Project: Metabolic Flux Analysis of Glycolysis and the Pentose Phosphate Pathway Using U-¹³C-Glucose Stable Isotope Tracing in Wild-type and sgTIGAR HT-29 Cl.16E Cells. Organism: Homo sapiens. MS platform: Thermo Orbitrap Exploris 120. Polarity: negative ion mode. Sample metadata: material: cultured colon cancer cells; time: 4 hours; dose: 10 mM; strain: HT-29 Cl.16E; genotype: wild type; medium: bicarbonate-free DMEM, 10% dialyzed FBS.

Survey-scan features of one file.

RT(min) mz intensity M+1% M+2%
5.83 513.0296 3.6e5 33 -
5.83 453.0209 3.2e5 21 -
5.83 664.0565 2.1e5 - -
5.83 141.0169 1.2e6 - -
5.83 232.0104 1.1e6 - -
5.83 659.0398 4.4e5 - -
5.83 642.0747 3.0e5 - -
5.83 639.0002 2.2e5 - -
5.83 848.0935 2.1e5 - -
5.83 850.0362 2.0e5 - -
5.83 120.9809 1.7e6 - -
5.83 195.0330 5.3e5 - -
5.83 637.0579 4.6e5 18 -
5.83 377.0337 3.2e5 - -
5.83 135.0185 3.0e5 - -
5.83 550.0246 2.7e5 - -
5.84 111.0088 1.7e6 - -
5.84 308.0055 7.0e5 - -
5.84 730.0769 6.8e5 - -
5.84 963.0948 4.6e5 25 -
5.84 74.9998 2.5e5 - -
5.84 274.0085 2.2e5 - -
5.84 90.0278 2.1e5 - -
5.84 232.0105 1.5e6 4 -
5.84 501.0307 1.5e6 8 -
5.84 519.0413 1.1e6 - -
5.84 87.0087 5.0e5 - -
5.84 200.9472 4.6e5 - -
5.84 150.9707 3.7e5 - -
5.84 271.9843 3.6e5 - -
5.84 476.0784 3.0e5 - -
5.84 102.9703 2.6e5 - -
5.84 997.6426 2.5e5 - -
5.84 387.9717 2.4e5 - -
5.84 712.0665 2.0e5 - -
5.84 70.2337 2.0e5 - -
5.84 948.6534 2.0e5 117 -
5.84 892.1240 1.8e5 - -
5.84 952.1030 1.8e5 - -
5.85 158.9254 1.1e6 - -
5.85 403.0537 3.8e5 - -
5.85 959.6444 2.9e5 - -
5.85 614.0893 2.8e5 - -
5.85 755.0748 2.5e5 - -
5.85 379.5420 1.9e5 - -
5.85 1008.6335 1.8e5 - -
5.85 265.0426 1.8e6 - -
5.85 654.0823 1.5e6 12 5
5.85 865.1182 1.3e6 19 5
5.85 443.0463 9.9e5 10 -
5.85 311.9769 8.2e5 - -
5.85 113.0155 5.4e5 - -
5.85 192.0230 4.8e5 - -
5.85 941.1124 4.8e5 - -
5.85 523.0126 3.7e5 - -
5.85 259.0224 2.2e5 - -
5.85 116.0256 2.2e5 - -
5.86 887.1001 3.2e5 18 -
5.86 760.0914 2.2e5 45 -
5.86 201.0258 1.4e6 - -
5.86 112.0517 1.3e6 7 -
5.86 752.0598 6.0e5 14 -
5.86 676.0644 3.3e5 - -
5.86 88.0403 2.6e5 - -
5.86 985.0760 2.5e5 - -
5.86 300.8662 2.4e5 - -
5.86 405.9824 1.8e5 - -
5.87 71.0139 1.4e6 - -
5.87 541.0231 5.4e5 - -
5.87 194.9465 4.9e5 - -
5.87 197.0399 4.4e5 - -
5.87 774.0421 3.2e5 - -
5.87 409.9538 2.6e5 - -
5.87 872.0183 2.4e5 - -
5.87 497.1019 2.2e5 - -
5.87 141.0169 1.3e6 - -
5.87 329.9874 5.0e5 - -
5.87 563.0050 3.6e5 - -
5.87 660.9828 2.4e5 - -
5.87 639.0001 2.0e5 - -
5.87 196.0365 6.4e5 - -
5.87 351.9693 5.0e5 - -
5.87 194.0298 3.2e5 - -
5.87 296.8948 2.5e5 - -
5.87 427.9642 1.9e5 - -
5.87 682.9648 1.7e5 - -
5.88 318.8768 4.2e5 - -
5.88 216.9285 2.8e5 - -
5.88 449.9463 2.1e5 - -
5.88 471.9281 1.9e5 - -
5.88 547.9230 1.8e5 - -
5.88 236.9880 1.9e5 - -
5.89 116.0071 6.3e5 - -
5.89 469.0978 2.1e5 - -
5.89 134.8947 3.3e5 - -
5.89 336.8874 2.4e5 - -
5.89 219.0622 2.2e5 - -
5.90 467.0912 2.7e5 19 12
5.90 456.8462 2.1e5 - -
5.91 196.0365 2.5e5 - -
